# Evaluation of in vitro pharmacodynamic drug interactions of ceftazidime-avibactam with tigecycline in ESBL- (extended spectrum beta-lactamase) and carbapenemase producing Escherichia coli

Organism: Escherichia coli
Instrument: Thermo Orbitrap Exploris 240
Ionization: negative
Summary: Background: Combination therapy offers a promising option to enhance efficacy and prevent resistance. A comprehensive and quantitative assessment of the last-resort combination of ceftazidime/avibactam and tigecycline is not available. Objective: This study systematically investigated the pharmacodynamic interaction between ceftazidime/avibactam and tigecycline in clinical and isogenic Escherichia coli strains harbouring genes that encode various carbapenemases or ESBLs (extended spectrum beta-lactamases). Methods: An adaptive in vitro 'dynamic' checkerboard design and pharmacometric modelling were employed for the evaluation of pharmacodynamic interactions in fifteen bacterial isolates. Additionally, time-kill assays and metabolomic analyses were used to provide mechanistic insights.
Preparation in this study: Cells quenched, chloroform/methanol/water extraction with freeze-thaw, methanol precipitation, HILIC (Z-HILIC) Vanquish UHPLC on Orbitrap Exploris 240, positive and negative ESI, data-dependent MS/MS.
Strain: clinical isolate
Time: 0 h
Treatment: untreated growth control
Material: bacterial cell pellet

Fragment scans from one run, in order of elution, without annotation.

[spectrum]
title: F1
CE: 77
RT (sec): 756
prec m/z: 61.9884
#m/z, Int.
45.9935, 9
61.9885, 100

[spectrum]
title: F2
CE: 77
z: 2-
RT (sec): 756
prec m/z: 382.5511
#m/z, Int.
134.0476, 100
145.4843, 32
566.2093, 33

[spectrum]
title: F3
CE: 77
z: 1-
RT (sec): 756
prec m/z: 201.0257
#m/z, Int.
59.0140, 100
78.9588, 6
97.8589, 6
157.0364, 7
201.0259, 6

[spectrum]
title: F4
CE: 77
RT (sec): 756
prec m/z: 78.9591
#m/z, Int.
62.9643, 2
78.9592, 100

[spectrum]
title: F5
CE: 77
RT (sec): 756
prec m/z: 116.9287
#m/z, Int.
73.0296, 51
99.0089, 3
99.9260, 33
102.1363, 3
116.9287, 100

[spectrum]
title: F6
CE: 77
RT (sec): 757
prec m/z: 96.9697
#m/z, Int.
78.9592, 100
96.9698, 43

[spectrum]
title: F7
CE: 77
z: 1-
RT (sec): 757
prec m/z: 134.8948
#m/z, Int.
79.0504, 1
99.9259, 14
134.8949, 100

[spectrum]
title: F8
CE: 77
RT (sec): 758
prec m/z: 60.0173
#m/z, Int.
60.0173, 100

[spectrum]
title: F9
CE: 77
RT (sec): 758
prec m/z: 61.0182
#m/z, Int.
61.0182, 100

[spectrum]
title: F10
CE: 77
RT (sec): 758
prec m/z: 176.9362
#m/z, Int.
40.5578, 4
62.2210, 3
73.4884, 4
78.9592, 100
80.3553, 3
87.6569, 3
114.3841, 4
142.2203, 3
158.9259, 15
163.4045, 4
176.9362, 7

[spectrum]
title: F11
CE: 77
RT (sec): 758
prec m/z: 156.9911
#m/z, Int.
59.0140, 100
68.0640, 9
84.9901, 9
143.1755, 9

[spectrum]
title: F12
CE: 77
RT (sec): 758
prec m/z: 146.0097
#m/z, Int.
57.8331, 5
59.6065, 5
69.6059, 6
74.0248, 100
83.3236, 4
102.0566, 8
131.4849, 5

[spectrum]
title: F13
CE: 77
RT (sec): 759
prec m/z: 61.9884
#m/z, Int.
45.9935, 6
61.9885, 100

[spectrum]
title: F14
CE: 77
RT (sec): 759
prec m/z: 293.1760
#m/z, Int.
101.3956, 10
123.6968, 9
165.7272, 10
220.1468, 63
221.1551, 100
236.1061, 63

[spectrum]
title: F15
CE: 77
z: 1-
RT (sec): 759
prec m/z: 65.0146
#m/z, Int.
54.5193, 5
65.0146, 100

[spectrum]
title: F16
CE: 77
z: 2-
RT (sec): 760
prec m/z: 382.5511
#m/z, Int.
84.2668, 38
96.2700, 35
120.6126, 33
127.7530, 33
129.2001, 36
134.0474, 100
457.0396, 39

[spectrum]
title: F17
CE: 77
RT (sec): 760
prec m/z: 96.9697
#m/z, Int.
78.9592, 100
96.9697, 44

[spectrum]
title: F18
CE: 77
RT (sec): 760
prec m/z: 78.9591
#m/z, Int.
61.8031, 1
62.9642, 2
78.9592, 100

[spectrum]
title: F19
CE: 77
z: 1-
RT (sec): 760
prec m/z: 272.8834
#m/z, Int.
50.9738, 4
54.9182, 5
99.9259, 45
116.9287, 100
220.9235, 4
236.8625, 6
272.8847, 9

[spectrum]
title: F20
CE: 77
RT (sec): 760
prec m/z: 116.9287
#m/z, Int.
73.0296, 43
99.9260, 39
116.9287, 100

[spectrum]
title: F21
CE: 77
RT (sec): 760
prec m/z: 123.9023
#m/z, Int.
43.8885, 6
58.1369, 5
77.2843, 5
86.9190, 5
123.9025, 100

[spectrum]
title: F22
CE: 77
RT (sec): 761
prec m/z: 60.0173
#m/z, Int.
60.0173, 100

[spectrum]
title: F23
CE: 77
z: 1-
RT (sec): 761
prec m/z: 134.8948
#m/z, Int.
50.9272, 1
99.9259, 14
104.9547, 1
134.8949, 100

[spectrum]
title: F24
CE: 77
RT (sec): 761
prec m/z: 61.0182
#m/z, Int.
61.0182, 100

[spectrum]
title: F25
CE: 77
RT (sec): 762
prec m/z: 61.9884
#m/z, Int.
45.9935, 8
61.9885, 100

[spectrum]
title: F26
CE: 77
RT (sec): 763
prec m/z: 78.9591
#m/z, Int.
53.2940, 2
58.4173, 2
62.9641, 2
65.5210, 2
78.9592, 100

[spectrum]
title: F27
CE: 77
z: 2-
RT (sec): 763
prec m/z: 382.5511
#m/z, Int.
81.9708, 43
81.9775, 42
134.0474, 100
146.5936, 48
155.5873, 40

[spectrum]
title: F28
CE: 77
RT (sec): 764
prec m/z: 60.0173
#m/z, Int.
60.0173, 100

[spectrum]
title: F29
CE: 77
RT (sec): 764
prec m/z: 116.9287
#m/z, Int.
71.0501, 3
73.0297, 40
99.0093, 4
99.9259, 42
116.9288, 100

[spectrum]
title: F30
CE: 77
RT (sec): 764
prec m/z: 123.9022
#m/z, Int.
51.5376, 5
60.6688, 5
71.4718, 6
92.5259, 6
94.2701, 7
117.0492, 6
123.9022, 100

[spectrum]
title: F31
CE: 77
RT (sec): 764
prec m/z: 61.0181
#m/z, Int.
61.0182, 100

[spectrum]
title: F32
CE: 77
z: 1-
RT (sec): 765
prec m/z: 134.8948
#m/z, Int.
60.9866, 1
99.9257, 15
134.8949, 100

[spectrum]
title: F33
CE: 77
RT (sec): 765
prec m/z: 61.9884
#m/z, Int.
45.9935, 8
61.9885, 100

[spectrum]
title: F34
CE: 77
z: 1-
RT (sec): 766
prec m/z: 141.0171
#m/z, Int.
59.0139, 100

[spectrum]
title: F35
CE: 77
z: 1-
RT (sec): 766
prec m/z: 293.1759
#m/z, Int.
162.0779, 10
192.1168, 12
218.0934, 10
220.1467, 62
221.1547, 100
236.1043, 53

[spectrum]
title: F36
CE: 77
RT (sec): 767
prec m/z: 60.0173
#m/z, Int.
60.0173, 100

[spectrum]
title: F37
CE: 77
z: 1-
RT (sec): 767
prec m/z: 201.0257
#m/z, Int.
59.0139, 100
79.9575, 24
93.0348, 33
156.9964, 8
201.0252, 7

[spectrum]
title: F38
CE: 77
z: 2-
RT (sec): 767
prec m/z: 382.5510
#m/z, Int.
103.6849, 54
134.0474, 100
165.5632, 54
193.9004, 53
356.0183, 52
506.5492, 56

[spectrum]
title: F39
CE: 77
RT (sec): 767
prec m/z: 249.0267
#m/z, Int.
66.9483, 71
77.0108, 88
79.0065, 63
124.0187, 43
126.0151, 100

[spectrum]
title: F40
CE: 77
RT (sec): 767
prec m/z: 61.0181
#m/z, Int.
61.0182, 100

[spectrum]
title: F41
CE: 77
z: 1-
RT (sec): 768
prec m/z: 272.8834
#m/z, Int.
99.9259, 26
116.9287, 100
254.8722, 5
272.8844, 12

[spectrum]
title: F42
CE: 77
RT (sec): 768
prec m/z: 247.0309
#m/z, Int.
64.9526, 32
74.9952, 4
77.0108, 78
90.0319, 13
122.0043, 5
124.0198, 100
155.9921, 11

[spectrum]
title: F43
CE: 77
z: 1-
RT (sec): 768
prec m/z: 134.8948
#m/z, Int.
46.9198, 2
97.9321, 2
99.9260, 13
134.8949, 100

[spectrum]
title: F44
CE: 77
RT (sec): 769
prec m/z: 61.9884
#m/z, Int.
45.9935, 7
61.9885, 100

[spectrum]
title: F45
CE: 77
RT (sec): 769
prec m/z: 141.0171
#m/z, Int.
59.0139, 100

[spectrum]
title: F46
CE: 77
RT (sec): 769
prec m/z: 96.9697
#m/z, Int.
78.9592, 100
96.9697, 41

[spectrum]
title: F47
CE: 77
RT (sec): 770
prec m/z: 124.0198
#m/z, Int.
68.0090, 100
94.0303, 94

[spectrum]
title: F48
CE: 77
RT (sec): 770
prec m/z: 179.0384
#m/z, Int.
43.0503, 25
44.3584, 23
49.2323, 24
78.9594, 89
96.9700, 100
101.1868, 24
162.7890, 24

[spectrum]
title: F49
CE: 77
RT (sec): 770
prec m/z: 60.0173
#m/z, Int.
60.0173, 100

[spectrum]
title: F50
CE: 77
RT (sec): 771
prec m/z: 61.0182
#m/z, Int.
61.0182, 100

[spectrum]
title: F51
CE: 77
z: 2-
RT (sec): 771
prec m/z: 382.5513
#m/z, Int.
134.0477, 100
179.6112, 38
182.6740, 36
756.3241, 38

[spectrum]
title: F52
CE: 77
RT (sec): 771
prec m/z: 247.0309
#m/z, Int.
64.9526, 32
74.9954, 5
77.0109, 76
90.0320, 12
122.0043, 5
124.0198, 100
155.9918, 12

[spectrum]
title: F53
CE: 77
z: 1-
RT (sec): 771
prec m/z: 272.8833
#m/z, Int.
55.9271, 4
99.9258, 33
116.9287, 100
197.1859, 4
254.8735, 5
272.8849, 12

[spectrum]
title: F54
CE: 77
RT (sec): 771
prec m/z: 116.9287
#m/z, Int.
73.0296, 34
99.0088, 3
99.9261, 30
116.9288, 100

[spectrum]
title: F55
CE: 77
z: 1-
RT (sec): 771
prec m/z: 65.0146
#m/z, Int.
50.9861, 4
65.0147, 100

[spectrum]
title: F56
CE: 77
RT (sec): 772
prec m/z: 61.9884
#m/z, Int.
45.9935, 7
61.9885, 100

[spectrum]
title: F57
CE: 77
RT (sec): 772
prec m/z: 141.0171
#m/z, Int.
59.0139, 100

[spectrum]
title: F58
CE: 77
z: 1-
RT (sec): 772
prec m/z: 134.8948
#m/z, Int.
99.9259, 9
134.8949, 100

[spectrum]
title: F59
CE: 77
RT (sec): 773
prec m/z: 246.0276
#m/z, Int.
53.0002, 36
76.0076, 46
77.0110, 100
124.0199, 77

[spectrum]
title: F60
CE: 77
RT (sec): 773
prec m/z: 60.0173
#m/z, Int.
60.0173, 100

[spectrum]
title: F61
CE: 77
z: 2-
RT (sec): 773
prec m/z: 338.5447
#m/z, Int.
76.2049, 3
78.9591, 100
89.0246, 18
96.9697, 10
97.1151, 4
111.0202, 25
112.0401, 4
142.0508, 5
158.9258, 20
176.9352, 5
272.9574, 7
274.0922, 5
282.0333, 4
402.9955, 5
533.9717, 4
636.3326, 4
658.9605, 4

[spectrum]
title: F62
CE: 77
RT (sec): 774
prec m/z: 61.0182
#m/z, Int.
61.0182, 100

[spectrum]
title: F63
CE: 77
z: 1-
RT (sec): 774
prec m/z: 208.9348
#m/z, Int.
47.5473, 96
66.3600, 100
93.8497, 94
138.4693, 83

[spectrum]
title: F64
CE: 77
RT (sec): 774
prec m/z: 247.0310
#m/z, Int.
64.9526, 34
74.9953, 5
77.0109, 85
90.0318, 11
122.0043, 4
124.0198, 100
155.9926, 11

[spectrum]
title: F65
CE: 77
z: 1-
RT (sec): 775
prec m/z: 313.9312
#m/z, Int.
61.9885, 100
63.2718, 15
116.2256, 15
119.1361, 16
128.3766, 17
154.9746, 16

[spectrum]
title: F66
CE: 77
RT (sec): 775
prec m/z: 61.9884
#m/z, Int.
45.9935, 6
61.9885, 100

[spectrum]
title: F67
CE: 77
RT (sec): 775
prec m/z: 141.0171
#m/z, Int.
59.0140, 100

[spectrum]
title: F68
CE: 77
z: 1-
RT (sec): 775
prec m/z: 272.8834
#m/z, Int.
99.9258, 34
116.9287, 100
143.0400, 3
236.8628, 4
272.8833, 9

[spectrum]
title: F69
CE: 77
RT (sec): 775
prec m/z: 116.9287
#m/z, Int.
61.9286, 2
73.0296, 28
99.0094, 3
99.9259, 36
116.9288, 100

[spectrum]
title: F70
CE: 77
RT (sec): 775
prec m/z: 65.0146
#m/z, Int.
50.0905, 5
65.0146, 100

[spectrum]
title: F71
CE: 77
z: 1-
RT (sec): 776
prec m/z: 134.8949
#m/z, Int.
87.0664, 1
95.0272, 1
99.9260, 14
134.8949, 100

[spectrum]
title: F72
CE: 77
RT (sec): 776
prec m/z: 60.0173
#m/z, Int.
60.0173, 100

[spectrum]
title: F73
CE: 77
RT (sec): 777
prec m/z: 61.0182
#m/z, Int.
61.0181, 100

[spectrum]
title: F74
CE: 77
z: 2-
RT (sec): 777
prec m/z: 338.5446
#m/z, Int.
73.8170, 4
78.9591, 100
89.0247, 14
96.9698, 7
111.0200, 29
125.2088, 4
142.0517, 7
149.3825, 4
158.5883, 4
158.9257, 22
176.9365, 5
274.0924, 5
282.0393, 5
384.6593, 4
460.1803, 4
500.8156, 4
593.9380, 4
